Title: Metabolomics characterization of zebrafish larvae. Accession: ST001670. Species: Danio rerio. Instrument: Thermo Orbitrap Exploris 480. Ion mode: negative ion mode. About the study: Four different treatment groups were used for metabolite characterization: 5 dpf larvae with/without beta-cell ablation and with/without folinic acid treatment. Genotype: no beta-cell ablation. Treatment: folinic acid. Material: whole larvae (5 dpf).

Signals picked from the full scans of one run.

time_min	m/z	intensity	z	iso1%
7.22	370.137	1.5e5	-	-
7.22	349.070	1.3e5	-	-
7.22	271.108	1.3e5	-	-
7.22	173.093	1.3e5	-	-
7.22	374.157	1.1e5	-	-
7.22	177.040	1.1e5	-	-
7.22	317.041	1.1e5	-	-
7.22	676.328	9.8e4	-	-
7.22	387.595	8.9e4	-	-
7.22	251.054	8.6e4	-	-
7.22	404.081	8.6e4	-	-
7.22	115.015	7.3e4	-	-
7.22	111.009	7.1e4	-	-
7.22	376.190	6.6e4	-	-
7.24	349.572	5.4e5	-	-
7.24	223.046	5.2e5	-	-
7.24	308.099	3.8e5	-	-
7.24	283.022	2.9e5	-	-
7.24	388.173	2.9e5	-	-
7.24	165.040	2.8e5	-	-
7.24	316.035	2.6e5	-	-
7.24	448.088	2.2e5	-	-
7.24	459.210	1.9e5	-	-
7.24	285.073	1.8e5	-	-
7.24	471.210	1.5e5	-	-
7.24	419.702	1.5e5	-	-
7.24	316.151	1.4e5	-	-
7.24	700.151	1.4e5	-	-
7.24	858.053	9.9e4	3	205
7.24	157.087	9.6e4	-	-
7.24	159.030	8.7e4	-	-
7.24	447.587	6.6e4	-	-
7.25	347.049	5.9e5	-	-
7.25	360.071	5.3e5	-	-
7.25	195.051	4.5e5	-	-
7.25	492.712	3.7e5	2	56
7.25	136.024	2.7e5	-	-
7.25	549.230	2.2e5	2	80
7.25	476.091	2.0e5	-	-
7.25	98.972	2.0e5	-	-
7.25	272.161	1.8e5	-	-
7.25	301.119	1.6e5	-	-
7.25	298.024	1.5e5	-	-
7.25	156.997	1.5e5	-	-
7.25	464.202	1.4e5	-	-
7.25	554.246	1.3e5	-	-
7.25	297.016	1.3e5	-	-
7.25	278.052	1.3e5	-	-
7.25	308.038	1.2e5	-	-
7.25	287.020	1.1e5	-	-
7.25	548.227	8.7e4	-	-
7.25	149.009	7.9e4	-	-
7.25	172.958	5.4e4	-	-
7.26	393.129	5.7e5	-	-
7.26	394.038	5.2e5	-	-
7.26	363.020	4.8e5	-	-
7.26	457.194	4.5e5	2	42
7.26	376.064	4.3e5	-	-
7.26	625.119	4.3e5	-	-
7.26	347.013	4.3e5	-	-
7.26	271.926	4.2e5	-	-
7.26	310.036	4.0e5	-	-
7.26	347.025	3.9e5	-	-
7.26	412.078	3.8e5	-	-
7.26	249.978	3.6e5	-	-
7.26	218.034	3.5e5	-	-
7.26	342.000	3.3e5	-	-
7.26	412.112	3.3e5	-	-
7.26	475.130	3.2e5	-	-
7.26	519.064	3.2e5	-	-
7.26	404.976	3.2e5	-	-
7.26	331.947	3.1e5	-	-
7.26	344.015	2.9e5	-	-
7.26	567.141	2.7e5	-	-
7.26	534.083	2.6e5	-	-
7.26	382.038	2.6e5	-	-
7.26	182.013	2.5e5	-	-
7.26	360.178	2.4e5	-	-
7.26	169.994	2.3e5	-	-
7.26	381.108	1.9e5	-	-
7.26	325.055	1.9e5	-	-
7.26	231.968	1.8e5	-	-
7.26	120.070	1.8e5	-	-
7.26	303.035	1.7e5	-	-
7.26	312.558	1.7e5	-	-
7.26	843.715	1.6e5	3	150
7.26	254.004	1.6e5	-	-
7.26	392.126	1.6e5	-	-
7.26	356.183	1.5e5	-	-
7.26	391.122	1.5e5	-	-
7.26	334.120	1.5e5	-	-
7.26	585.253	1.5e5	-	-
7.26	530.247	1.4e5	-	-
7.26	176.949	1.3e5	-	-
7.26	392.053	1.3e5	-	-
7.26	389.168	1.3e5	-	-
7.26	624.116	1.3e5	-	-
7.26	461.128	1.2e5	-	-
7.26	411.576	1.1e5	-	-
7.26	396.127	1.1e5	-	-
